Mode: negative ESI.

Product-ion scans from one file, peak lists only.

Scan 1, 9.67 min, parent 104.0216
77.725   61 / 86.844   61 / 91.943   75 / 101.301   66 / 101.447   69 / 104.022   100

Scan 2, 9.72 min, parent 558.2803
196.038   11 / 279.233   100 / 280.236   6 / 476.278   50 / 477.280   4

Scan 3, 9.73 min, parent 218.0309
87.007   1 / 91.007   1 / 94.061   1 / 100.084   1 / 113.892   1 / 115.132   1 / 169.885   1 / 174.992   6 / 175.996   1 / 218.031   100

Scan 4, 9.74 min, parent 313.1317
126.905   100 / 185.119   1 / 253.110   29 / 292.984   2 / 295.229   2

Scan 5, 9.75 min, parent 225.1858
96.961   3 / 225.186   100

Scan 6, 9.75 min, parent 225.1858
96.961   3 / 225.186   100

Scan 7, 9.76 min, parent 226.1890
96.961   1 / 226.189   100

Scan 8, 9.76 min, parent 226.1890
96.961   1 / 226.189   100

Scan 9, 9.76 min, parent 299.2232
75.009   44 / 174.993   13 / 217.003   100 / 218.007   1 / 254.183   1 / 281.213   1 / 299.223   23

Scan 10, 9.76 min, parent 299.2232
75.009   44 / 174.993   13 / 217.003   100 / 218.007   1 / 254.183   1 / 281.213   1 / 299.223   23

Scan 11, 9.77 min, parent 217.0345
132.982   1 / 174.992   100 / 175.996   1 / 189.008   3 / 217.035   84

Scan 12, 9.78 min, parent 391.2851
391.285   100

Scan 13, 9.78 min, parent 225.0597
96.961   100 / 98.957   16 / 225.060   78

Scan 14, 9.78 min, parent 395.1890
96.961   10 / 395.189   100

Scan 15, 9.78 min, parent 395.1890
96.961   10 / 395.189   100

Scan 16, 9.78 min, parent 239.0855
94.127   1 / 96.961   16 / 121.092   1 / 122.095   1 / 168.112   1 / 169.098   1 / 195.049   1 / 195.103   2 / 207.052   1 / 221.024   1 / 223.029   1 / 234.091   1 / 239.086   100

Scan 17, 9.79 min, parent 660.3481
116.928   3 / 141.017   100 / 279.232   3 / 504.308   7 / 660.341   1

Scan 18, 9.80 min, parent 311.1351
249.222   87 / 251.114   28 / 267.232   7 / 293.212   100

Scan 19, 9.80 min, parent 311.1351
249.222   87 / 251.114   28 / 267.232   7 / 293.212   100

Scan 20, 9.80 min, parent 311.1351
249.222   87 / 251.114   28 / 267.232   7 / 293.212   100

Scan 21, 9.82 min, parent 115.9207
86.992   1 / 99.927   34 / 107.051   1 / 115.921   100

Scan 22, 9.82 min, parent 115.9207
86.992   1 / 99.927   34 / 107.051   1 / 115.921   100

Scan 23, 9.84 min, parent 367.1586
96.961   13 / 367.159   100

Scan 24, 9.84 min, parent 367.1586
96.961   13 / 367.159   100

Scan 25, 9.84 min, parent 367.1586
96.961   13 / 367.159   100

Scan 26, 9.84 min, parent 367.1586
96.961   13 / 367.159   100

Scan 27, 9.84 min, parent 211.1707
211.171   100

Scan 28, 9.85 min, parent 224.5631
79.958   3 / 96.961   100 / 98.957   5 / 204.990   2 / 207.051   2 / 207.175   7

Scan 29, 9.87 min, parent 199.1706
199.171   100

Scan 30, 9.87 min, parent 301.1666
217.073   10 / 285.135   5 / 301.167   100
